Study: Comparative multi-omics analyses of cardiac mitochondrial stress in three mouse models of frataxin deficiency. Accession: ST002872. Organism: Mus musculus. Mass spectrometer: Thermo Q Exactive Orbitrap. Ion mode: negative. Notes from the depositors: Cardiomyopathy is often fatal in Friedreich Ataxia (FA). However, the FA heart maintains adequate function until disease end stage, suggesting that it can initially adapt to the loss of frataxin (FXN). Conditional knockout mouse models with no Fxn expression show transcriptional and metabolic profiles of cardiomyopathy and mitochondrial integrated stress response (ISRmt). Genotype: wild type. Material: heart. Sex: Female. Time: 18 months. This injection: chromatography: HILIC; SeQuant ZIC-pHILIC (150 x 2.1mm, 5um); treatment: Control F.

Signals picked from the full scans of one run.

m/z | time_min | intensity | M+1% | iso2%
112.048 | 2.58 | 1.5e4 | - | -
151.021 | 2.58 | 1.5e4 | - | -
149.988 | 2.60 | 9.6e4 | - | -
149.989 | 2.60 | 7.2e4 | - | -
155.108 | 2.60 | 5.3e4 | - | -
109.001 | 2.60 | 5.0e4 | - | -
125.900 | 2.60 | 3.4e4 | - | -
195.030 | 2.60 | 3.1e4 | - | -
135.056 | 2.60 | 2.1e4 | - | -
249.113 | 2.60 | 2.1e4 | - | -
167.020 | 2.60 | 1.9e4 | - | -
205.062 | 2.60 | 1.6e4 | - | -
179.902 | 2.60 | 1.6e4 | - | -
193.035 | 2.60 | 1.5e4 | - | -
221.082 | 2.62 | 3.4e4 | - | -
119.025 | 2.62 | 2.4e4 | - | -
195.066 | 2.62 | 2.0e4 | - | -
297.134 | 2.62 | 2.0e4 | - | -
82.030 | 2.62 | 1.7e4 | - | -
163.061 | 2.62 | 1.6e4 | - | -
239.140 | 2.62 | 1.5e4 | - | -
244.065 | 2.67 | 4.9e4 | - | -
167.071 | 2.67 | 1.9e4 | - | -
248.080 | 2.69 | 6.1e4 | 32 | -
177.092 | 2.69 | 4.0e4 | - | -
125.097 | 2.69 | 2.5e4 | - | -
177.905 | 2.69 | 2.4e4 | - | -
184.938 | 2.69 | 2.0e4 | - | -
91.004 | 2.69 | 1.9e4 | - | -
203.129 | 2.69 | 1.9e4 | - | -
130.042 | 2.71 | 5.8e4 | - | -
288.091 | 2.71 | 4.6e4 | - | -
183.004 | 2.71 | 3.8e4 | - | -
225.113 | 2.71 | 2.8e4 | - | -
168.041 | 2.71 | 1.8e4 | - | -
122.061 | 2.71 | 1.8e4 | - | -
389.290 | 2.71 | 1.6e4 | - | -
395.089 | 2.71 | 1.5e4 | - | -
271.086 | 2.73 | 3.0e4 | - | -
271.985 | 2.73 | 2.6e4 | - | -
153.092 | 2.73 | 2.2e4 | - | -
222.077 | 2.73 | 1.9e4 | - | -
303.037 | 2.73 | 1.8e4 | - | -
215.994 | 2.73 | 1.7e4 | - | -
203.046 | 2.73 | 1.6e4 | - | -
209.057 | 2.75 | 2.2e4 | - | -
106.041 | 2.75 | 2.1e4 | - | -
166.026 | 2.75 | 1.5e4 | - | -
141.092 | 2.77 | 4.1e4 | - | -
211.097 | 2.77 | 2.6e4 | - | -
172.025 | 2.77 | 2.1e4 | - | -
202.054 | 2.77 | 2.0e4 | - | -
213.026 | 2.77 | 1.7e4 | - | -
131.054 | 2.77 | 1.5e4 | - | -
154.025 | 2.80 | 4.8e4 | - | -
225.017 | 2.80 | 3.5e4 | - | -
214.988 | 2.80 | 3.0e4 | - | -
268.068 | 2.80 | 2.5e4 | - | -
177.048 | 2.80 | 2.4e4 | - | -
156.049 | 2.80 | 1.6e4 | - | -
242.007 | 2.82 | 3.0e4 | - | -
231.087 | 2.82 | 1.6e4 | - | -
139.023 | 2.84 | 4.8e4 | - | -
237.072 | 2.84 | 2.4e4 | - | -
164.994 | 2.84 | 1.6e4 | - | -
160.061 | 2.84 | 1.5e4 | - | -
236.096 | 2.86 | 4.5e4 | - | -
125.900 | 2.86 | 2.8e4 | - | -
198.041 | 2.86 | 2.2e4 | - | -
112.987 | 2.88 | 5.3e4 | - | -
256.101 | 2.88 | 2.2e4 | - | -
195.030 | 2.88 | 2.0e4 | - | -
210.077 | 2.88 | 1.9e4 | - | -
201.077 | 2.88 | 1.8e4 | - | -
113.027 | 2.88 | 1.7e4 | - | -
187.097 | 2.90 | 1.1e5 | - | -
230.049 | 2.90 | 3.5e4 | - | -
276.109 | 2.90 | 2.5e4 | - | -
200.129 | 2.90 | 2.4e4 | - | -
235.046 | 2.90 | 1.8e4 | - | -
168.103 | 2.90 | 1.5e4 | - | -
216.087 | 2.93 | 5.8e4 | - | -
125.097 | 2.93 | 3.6e4 | - | -
229.144 | 2.93 | 3.0e4 | - | -
139.076 | 2.93 | 2.4e4 | - | -
186.077 | 2.93 | 2.0e4 | - | -
197.082 | 2.93 | 1.9e4 | - | -
190.108 | 2.95 | 1.4e5 | - | -
241.073 | 2.95 | 1.3e5 | - | -
169.087 | 2.95 | 1.0e5 | - | -
225.113 | 2.95 | 4.6e4 | - | -
330.057 | 2.95 | 4.5e4 | - | -
121.041 | 2.95 | 3.8e4 | - | -
209.082 | 2.95 | 2.9e4 | - | -
189.113 | 2.95 | 2.5e4 | - | -
183.041 | 2.95 | 1.9e4 | - | -
199.061 | 2.95 | 1.8e4 | - | -
107.956 | 2.95 | 1.5e4 | - | -
239.140 | 2.95 | 1.5e4 | - | -
185.028 | 2.97 | 1.5e5 | - | -
